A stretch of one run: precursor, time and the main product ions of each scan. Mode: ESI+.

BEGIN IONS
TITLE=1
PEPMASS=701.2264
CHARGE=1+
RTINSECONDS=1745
646.1664 100
184.0730 73
590.1046 65
377.0409 54
146.9706 40
378.0444 39
589.1017 23
645.1639 15
457.0076 13
458.0105 12
434.1074 8
320.9797 6
147.9743 5
175.0154 5
534.0464 5
433.1048 4
END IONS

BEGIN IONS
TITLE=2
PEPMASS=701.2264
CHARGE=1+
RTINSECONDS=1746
646.2398 100
645.2632 16
590.2381 11
377.0214 10
647.2733 10
434.0979 9
378.0387 8
433.0504 8
184.0660 6
684.6307 5
END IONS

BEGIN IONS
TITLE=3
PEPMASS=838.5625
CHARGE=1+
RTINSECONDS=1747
820.6068 100
779.5548 76
653.6395 30
697.6489 13
738.5012 10
184.0426 10
655.5908 9
802.6107 7
698.6658 6
795.6135 5
END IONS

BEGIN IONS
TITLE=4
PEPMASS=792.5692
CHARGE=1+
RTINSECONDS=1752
774.7001 100
756.7129 23
184.0491 14
651.6733 11
END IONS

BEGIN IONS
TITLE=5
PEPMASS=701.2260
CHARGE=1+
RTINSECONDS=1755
645.2612 100
377.1270 19
433.0536 16
683.5399 14
184.0942 12
589.1923 7
635.1851 7
641.4578 5
642.5300 5
682.5797 4
646.0338 4
END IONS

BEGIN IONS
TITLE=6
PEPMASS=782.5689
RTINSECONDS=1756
183.9786 100
723.4998 73
675.1885 46
574.6587 40
764.6192 32
641.5989 21
533.5599 12
599.6828 11
581.5297 11
433.1448 10
676.0539 9
717.3284 7
216.0121 7
391.7289 7
699.4753 6
782.5708 6
716.3173 5
597.4750 5
END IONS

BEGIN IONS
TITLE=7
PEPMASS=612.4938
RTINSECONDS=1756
312.2978 100
313.3006 86
311.2944 72
133.0858 8
END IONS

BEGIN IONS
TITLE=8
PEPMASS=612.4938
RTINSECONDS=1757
595.5164 100
312.3556 15
313.3399 13
311.3643 12
END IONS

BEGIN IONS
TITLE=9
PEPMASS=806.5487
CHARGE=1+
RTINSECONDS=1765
788.7228 100
184.0372 75
772.7085 62
688.6237 48
706.6340 39
771.7135 27
756.7930 26
650.5436 21
774.8324 20
466.3965 20
747.7528 17
770.7067 13
566.5231 12
534.4948 10
516.4819 8
634.6450 7
718.7512 7
787.9304 7
END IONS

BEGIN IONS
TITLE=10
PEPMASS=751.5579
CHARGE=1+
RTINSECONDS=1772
481.3978 100
733.6128 68
183.9531 29
463.3322 13
693.5958 7
627.5824 7
467.4635 5
END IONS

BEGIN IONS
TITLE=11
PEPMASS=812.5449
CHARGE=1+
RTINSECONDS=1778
753.5480 100
794.6057 46
183.9791 24
629.6190 12
627.6472 12
752.7549 9
671.4854 9
754.5901 8
776.5620 5
END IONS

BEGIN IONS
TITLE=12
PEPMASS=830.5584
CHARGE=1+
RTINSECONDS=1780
812.6398 100
183.9729 25
689.6903 24
771.6189 21
780.5857 15
794.6195 15
798.6208 11
496.3580 10
671.7186 10
680.6112 9
658.5721 9
712.6015 8
640.5300 7
742.6597 7
762.6762 7
647.7086 5
813.7232 4
490.3998 4
END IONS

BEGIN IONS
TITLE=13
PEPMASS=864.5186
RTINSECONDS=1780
184.0730 100
341.3047 42
563.3941 27
439.3405 16
681.5067 15
395.3160 13
805.5001 12
533.3851 11
545.3820 9
163.0752 7
121.0646 6
310.3125 5
571.3965 4
577.4056 4
END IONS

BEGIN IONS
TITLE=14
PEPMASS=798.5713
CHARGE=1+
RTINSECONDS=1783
780.6495 100
183.9822 38
657.6199 23
762.6346 11
739.5721 10
END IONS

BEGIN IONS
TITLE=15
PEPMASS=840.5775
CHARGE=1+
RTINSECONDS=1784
822.7349 100
781.6843 63
655.8215 43
699.6678 14
804.7855 14
184.0752 11
780.9163 9
657.7091 9
740.5602 6
717.8153 5
700.6671 5
797.7630 5
502.4571 4
600.4827 4
END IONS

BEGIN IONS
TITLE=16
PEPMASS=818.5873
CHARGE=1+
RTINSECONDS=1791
800.7111 100
633.7074 13
782.7160 12
184.0210 9
759.6464 6
677.7294 5
END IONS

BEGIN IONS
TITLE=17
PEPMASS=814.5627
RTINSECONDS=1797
796.6900 100
184.0068 36
754.6103 14
755.5861 14
673.5837 12
629.7713 11
778.6621 11
658.5270 10
574.4155 10
674.6183 6
714.5745 6
795.7956 5
END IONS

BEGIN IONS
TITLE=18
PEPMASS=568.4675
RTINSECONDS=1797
312.2977 100
313.3007 99
311.2942 68
133.0858 5
END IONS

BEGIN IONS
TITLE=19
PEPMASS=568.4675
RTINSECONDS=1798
551.5019 100
550.7480 16
313.3104 10
312.3134 10
311.3166 7
END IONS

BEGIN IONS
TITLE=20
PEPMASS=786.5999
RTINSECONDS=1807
184.0232 100
645.6696 30
768.6275 25
743.7454 5
601.7640 5
769.6973 5
END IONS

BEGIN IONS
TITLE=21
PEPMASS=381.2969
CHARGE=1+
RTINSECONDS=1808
363.3429 100
321.3103 71
325.3627 19
364.2818 15
345.4150 11
339.3302 8
324.2498 6
349.3299 6
255.2718 6
111.0836 6
109.1156 5
271.8996 4
233.2746 4
327.2988 4
341.2435 4
END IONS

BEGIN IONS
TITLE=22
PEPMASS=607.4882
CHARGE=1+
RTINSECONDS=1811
591.5129 100
183.9815 99
589.6727 92
590.3576 74
549.5090 69
547.3870 35
546.1844 33
498.0010 30
548.3086 29
563.2963 25
502.9607 24
593.0046 21
533.2752 21
413.3348 20
599.2820 19
577.2684 19
565.4045 18
392.3720 18
END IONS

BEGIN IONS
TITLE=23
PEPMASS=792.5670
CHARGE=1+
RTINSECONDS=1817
774.6466 100
692.5849 36
183.9911 23
756.6649 17
651.5977 17
652.5868 11
691.6179 11
733.6500 6
607.7394 5
660.5524 5
END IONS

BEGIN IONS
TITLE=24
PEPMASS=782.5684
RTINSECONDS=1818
184.0117 100
723.5891 59
764.7358 16
641.6752 16
599.6611 12
722.7266 5
724.5546 5
END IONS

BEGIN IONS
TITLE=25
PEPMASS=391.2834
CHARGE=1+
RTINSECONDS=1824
148.9674 100
279.1612 79
113.0882 22
167.0530 21
374.3997 5
261.1109 4
END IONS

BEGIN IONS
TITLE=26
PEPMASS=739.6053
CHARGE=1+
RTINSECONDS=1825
721.5801 100
665.6438 72
399.4357 68
598.4528 44
613.7470 29
722.6258 23
184.0816 21
615.6216 17
679.6296 17
623.9163 15
599.4992 15
723.5079 14
696.6052 13
681.6005 12
376.2462 12
702.0102 11
529.8270 9
581.9715 9
END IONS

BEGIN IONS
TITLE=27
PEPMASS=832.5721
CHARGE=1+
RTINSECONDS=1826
814.6901 100
184.0000 32
798.7979 21
796.6117 20
691.6207 17
797.7458 11
673.6794 10
773.7204 10
676.6058 10
782.6686 8
732.6891 7
714.6912 7
815.6835 6
800.6976 5
678.6579 5
END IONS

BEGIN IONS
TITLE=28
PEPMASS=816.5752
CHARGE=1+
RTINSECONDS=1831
798.6878 100
716.6353 18
184.0481 12
676.6163 9
675.8304 4
END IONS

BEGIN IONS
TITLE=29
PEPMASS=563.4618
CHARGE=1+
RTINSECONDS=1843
545.3902 100
503.3181 68
546.3313 64
505.4519 57
555.0533 30
547.4243 29
518.3766 27
554.1242 27
504.3675 25
541.3744 25
522.6499 24
475.3430 23
353.2339 22
450.1347 21
381.3870 20
533.3315 20
184.1480 19
509.6698 19
END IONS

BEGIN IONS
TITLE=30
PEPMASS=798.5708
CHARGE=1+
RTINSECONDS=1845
780.6466 100
184.0056 26
657.5912 12
762.7366 4
739.6256 4
END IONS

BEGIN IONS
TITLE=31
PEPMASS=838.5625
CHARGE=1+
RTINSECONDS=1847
779.5319 100
820.6284 38
653.6537 21
655.5861 12
780.5969 11
697.5954 8
795.5638 7
183.9759 6
802.7133 5
698.5804 5
END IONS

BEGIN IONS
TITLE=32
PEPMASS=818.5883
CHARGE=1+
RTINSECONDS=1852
800.6710 100
718.7136 23
782.7307 16
184.0012 15
633.6732 13
678.6514 11
801.7767 10
759.6023 9
717.7029 8
677.5714 7
END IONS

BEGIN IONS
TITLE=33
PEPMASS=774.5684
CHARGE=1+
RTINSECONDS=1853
756.6013 100
183.9750 31
534.3798 18
633.5938 17
738.6089 9
615.6889 9
END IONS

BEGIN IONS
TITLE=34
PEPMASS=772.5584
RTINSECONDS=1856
754.6072 100
183.9800 29
631.5830 22
532.3201 11
736.5469 10
409.2224 9
364.3006 8
373.2456 4
END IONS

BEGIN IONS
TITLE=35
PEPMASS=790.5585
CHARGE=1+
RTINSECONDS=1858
690.5295 100
772.6344 61
650.4962 61
183.9930 26
605.6509 18
771.5930 10
649.5844 9
754.6064 6
END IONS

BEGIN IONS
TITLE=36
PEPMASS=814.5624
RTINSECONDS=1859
796.6613 100
184.0405 27
673.6884 20
755.6417 9
778.7464 9
629.8069 8
655.7445 6
754.6358 6
END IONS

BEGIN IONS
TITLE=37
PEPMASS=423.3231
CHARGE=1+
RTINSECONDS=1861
405.3761 100
414.8592 66
363.2300 25
365.3095 20
406.4815 18
413.9949 16
274.1157 10
229.2859 10
404.4453 9
251.2247 9
279.2821 7
283.2917 6
291.0956 6
219.0857 5
335.1798 5
313.2526 5
167.2096 5
354.2599 5
END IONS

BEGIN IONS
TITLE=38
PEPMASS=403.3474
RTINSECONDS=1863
385.4610 100
366.3815 17
386.4649 14
329.3051 12
283.3170 8
272.2565 6
311.3484 6
184.0877 6
343.2441 6
394.2635 5
368.3084 5
345.8173 5
231.2533 5
137.0186 4
162.1005 4
216.2532 4
273.2267 4
255.2042 4
END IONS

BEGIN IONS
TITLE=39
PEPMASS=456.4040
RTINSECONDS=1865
397.4160 100
398.3804 17
438.3596 7
426.3024 4
END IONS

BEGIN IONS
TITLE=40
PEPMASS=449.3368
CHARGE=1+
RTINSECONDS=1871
431.3496 100
432.2958 43
419.9632 19
419.2332 18
389.2255 18
438.3458 15
393.1762 15
433.1328 13
338.4070 13
440.4034 13
391.3505 12
295.1826 11
337.3395 11
407.2377 10
330.2614 10
388.0996 8
372.2971 8
371.2548 7
END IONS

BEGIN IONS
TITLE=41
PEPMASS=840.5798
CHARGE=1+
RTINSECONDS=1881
822.7346 100
781.6737 57
655.8016 27
184.0422 15
804.7374 13
699.7586 13
657.6479 7
797.7154 7
780.6679 7
782.8087 6
700.7123 4
END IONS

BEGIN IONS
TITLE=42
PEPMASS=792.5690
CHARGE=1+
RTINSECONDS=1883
774.7101 100
651.6030 40
184.0391 24
692.6293 21
652.5719 20
756.6646 18
607.8021 15
733.8391 8
775.6481 7
749.5641 6
691.5946 6
633.7214 5
END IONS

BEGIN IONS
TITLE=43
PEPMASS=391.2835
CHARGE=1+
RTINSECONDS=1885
148.9744 100
279.1358 96
112.9996 33
167.1137 21
261.2090 20
71.0194 16
233.1226 13
373.3725 7
289.2849 5
END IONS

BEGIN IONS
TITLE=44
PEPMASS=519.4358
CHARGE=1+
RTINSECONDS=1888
501.5049 100
502.6618 58
510.3180 28
461.4356 27
459.3034 21
510.9930 17
475.5107 15
485.5666 14
463.3990 14
367.6501 14
489.8683 12
489.1985 12
339.3836 12
497.5026 11
181.1678 10
401.3511 9
508.5880 9
492.9168 8
END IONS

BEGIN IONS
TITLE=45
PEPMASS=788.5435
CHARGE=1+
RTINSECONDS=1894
770.5895 100
183.9723 91
711.5345 12
688.5043 10
603.5776 7
647.6195 4
END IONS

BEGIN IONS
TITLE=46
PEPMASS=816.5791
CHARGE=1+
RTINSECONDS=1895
798.6821 100
716.6183 63
676.6259 25
184.0100 16
780.7701 12
675.5626 7
END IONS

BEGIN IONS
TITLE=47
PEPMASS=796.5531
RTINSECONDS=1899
737.5742 100
778.6168 76
183.9682 25
655.5611 23
720.4995 15
613.6169 11
760.6378 9
736.5854 8
637.6350 8
753.6125 6
738.6029 6
556.4965 5
END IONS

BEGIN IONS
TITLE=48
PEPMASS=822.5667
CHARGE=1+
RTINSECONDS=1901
804.6700 100
763.6165 34
184.0325 16
681.6811 12
582.3625 8
790.7112 8
762.7407 6
779.5907 5
786.8218 4
END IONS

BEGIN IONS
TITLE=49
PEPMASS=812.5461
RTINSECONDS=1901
184.0730 100
753.4643 17
629.4731 16
812.5413 9
628.4626 5
752.4517 5
END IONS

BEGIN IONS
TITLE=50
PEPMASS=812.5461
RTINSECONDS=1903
753.6178 100
794.6863 56
184.0133 25
752.6329 21
671.6063 10
627.6871 9
530.3176 8
754.5921 6
629.6665 6
END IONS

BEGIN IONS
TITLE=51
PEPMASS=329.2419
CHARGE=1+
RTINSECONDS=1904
311.2419 100
251.0246 81
253.0589 36
255.0524 36
269.1554 27
268.2723 24
187.1913 18
247.0857 17
177.0793 15
287.9395 9
254.1686 8
213.1795 8
133.0059 7
297.2843 7
197.0925 7
239.1790 7
287.2749 7
189.0862 6
END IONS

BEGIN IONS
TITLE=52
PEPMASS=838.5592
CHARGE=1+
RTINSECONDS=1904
655.4893 100
184.0730 45
779.4821 20
697.5005 11
679.4900 4
END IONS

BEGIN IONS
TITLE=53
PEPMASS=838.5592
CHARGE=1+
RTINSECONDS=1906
779.6184 100
820.6758 21
795.6116 10
655.6538 8
653.7047 4
697.6567 4
END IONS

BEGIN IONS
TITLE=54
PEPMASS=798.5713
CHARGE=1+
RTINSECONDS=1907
780.7056 100
184.0314 13
739.6881 12
657.6624 10
738.6736 5
639.6477 4
END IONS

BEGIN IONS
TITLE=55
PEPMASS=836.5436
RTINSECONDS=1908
653.4732 100
777.4650 47
184.0729 35
836.5347 11
END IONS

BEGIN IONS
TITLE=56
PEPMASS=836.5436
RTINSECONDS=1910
777.6016 100
653.6526 14
651.6977 12
818.7169 9
793.6246 4
END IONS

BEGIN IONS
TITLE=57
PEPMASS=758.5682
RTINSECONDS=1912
183.9906 100
617.5994 25
740.6042 23
END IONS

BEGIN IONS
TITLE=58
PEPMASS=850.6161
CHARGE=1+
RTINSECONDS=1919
732.5938 100
678.5868 73
800.7188 70
832.6496 61
818.6733 45
791.6711 38
814.7599 19
183.9858 18
782.7351 15
709.5772 7
665.6754 6
807.7043 6
667.7097 5
790.9391 5
END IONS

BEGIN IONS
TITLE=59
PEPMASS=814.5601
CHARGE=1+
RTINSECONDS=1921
796.6814 100
184.0130 40
673.5734 27
714.5502 16
778.6569 9
755.6086 9
674.5164 9
754.6288 8
795.8608 7
629.6554 6
655.5686 4
END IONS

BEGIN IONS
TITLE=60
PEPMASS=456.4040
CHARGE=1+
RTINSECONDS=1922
397.3946 100
295.2753 11
398.3576 8
END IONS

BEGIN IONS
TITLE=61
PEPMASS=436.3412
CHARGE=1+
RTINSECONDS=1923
149.0230 100
184.0734 36
124.9997 26
167.0327 13
98.9837 11
374.8849 9
164.9799 8
311.1642 8
342.0546 7
133.8617 7
297.1609 7
327.0216 7
265.9352 7
144.9442 6
333.7228 6
END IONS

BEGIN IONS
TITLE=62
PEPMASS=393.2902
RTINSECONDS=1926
149.0292 100
281.1150 98
149.9547 94
280.2032 66
151.0544 41
375.4110 32
113.1522 30
279.1172 26
167.9622 25
167.0455 24
114.1338 17
154.9739 16
262.1102 13
169.1119 12
263.2370 12
384.9622 10
352.3071 9
376.4041 9
END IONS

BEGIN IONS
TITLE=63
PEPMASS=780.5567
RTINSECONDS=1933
183.9974 100
721.5739 86
762.6030 31
639.6560 23
597.5931 17
656.6170 8
720.9476 5
END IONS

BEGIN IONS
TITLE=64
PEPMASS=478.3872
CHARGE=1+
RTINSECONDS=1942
419.5150 100
461.5261 62
460.4902 39
418.3969 36
436.2640 12
421.3029 9
470.1575 9
341.2784 7
390.2108 6
346.2464 6
405.4270 5
446.5076 5
204.1466 5
378.2688 4
404.4475 4
391.1541 4
END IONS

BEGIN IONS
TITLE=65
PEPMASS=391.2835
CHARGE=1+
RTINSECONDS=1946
148.9485 100
279.1317 89
113.0271 25
166.9771 21
261.0468 12
71.0486 11
END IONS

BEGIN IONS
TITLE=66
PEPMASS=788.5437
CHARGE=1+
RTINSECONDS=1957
183.9837 100
770.6372 68
603.6757 21
729.6495 11
364.3640 8
647.6213 8
711.7242 4
END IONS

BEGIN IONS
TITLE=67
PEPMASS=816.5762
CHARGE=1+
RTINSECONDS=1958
798.6165 100
716.5463 35
676.5202 29
183.9718 23
675.6048 15
780.5986 14
657.6911 8
757.6011 5
END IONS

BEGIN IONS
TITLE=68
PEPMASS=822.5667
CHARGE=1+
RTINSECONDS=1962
804.6182 100
763.5916 69
183.9671 18
681.5217 12
639.6346 9
762.8170 8
637.6689 6
582.3702 6
663.6135 6
786.7233 6
790.5361 6
761.5920 5
779.6458 4
END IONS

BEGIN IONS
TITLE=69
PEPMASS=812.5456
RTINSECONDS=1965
794.6378 100
753.5752 56
183.9595 55
627.5878 52
671.6319 28
752.5770 14
776.6514 7
795.6028 7
530.4025 7
780.6328 6
629.6258 6
572.4314 6
754.6758 5
769.6842 5
END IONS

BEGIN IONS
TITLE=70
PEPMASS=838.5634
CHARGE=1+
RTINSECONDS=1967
779.5781 100
820.6932 81
653.6743 57
697.7108 28
795.6838 24
700.6149 20
802.6971 18
655.7125 13
184.0926 13
780.5875 7
715.6662 5
777.6205 5
END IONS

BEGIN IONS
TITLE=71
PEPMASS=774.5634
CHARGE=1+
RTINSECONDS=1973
756.6357 100
674.5519 23
183.9718 19
534.3693 16
634.5308 10
633.5684 8
END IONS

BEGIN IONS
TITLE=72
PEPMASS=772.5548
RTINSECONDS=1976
754.6526 100
631.7281 75
184.0200 38
654.5475 18
736.7358 9
364.3973 7
613.6531 5
711.6827 5
755.7205 5
532.4453 4
END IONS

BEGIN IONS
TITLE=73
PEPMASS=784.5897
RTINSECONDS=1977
184.0145 100
766.6013 31
643.6887 17
725.5252 16
502.4376 14
767.6364 11
361.4061 9
748.7027 5
741.7935 5
642.9785 4
726.6825 4
599.7516 4
END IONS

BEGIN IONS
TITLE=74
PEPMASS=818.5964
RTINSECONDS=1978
800.7081 100
759.5988 53
782.6724 12
183.9965 12
633.6832 11
677.6903 11
718.6409 7
635.5704 6
END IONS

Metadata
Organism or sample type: Papio anubis
MS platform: LTQ Orbitrap Velos (Thermo Scientific)
Preparation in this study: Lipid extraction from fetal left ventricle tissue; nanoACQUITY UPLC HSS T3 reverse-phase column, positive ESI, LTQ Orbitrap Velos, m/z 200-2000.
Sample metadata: material: fetal cardiac tissue
Project: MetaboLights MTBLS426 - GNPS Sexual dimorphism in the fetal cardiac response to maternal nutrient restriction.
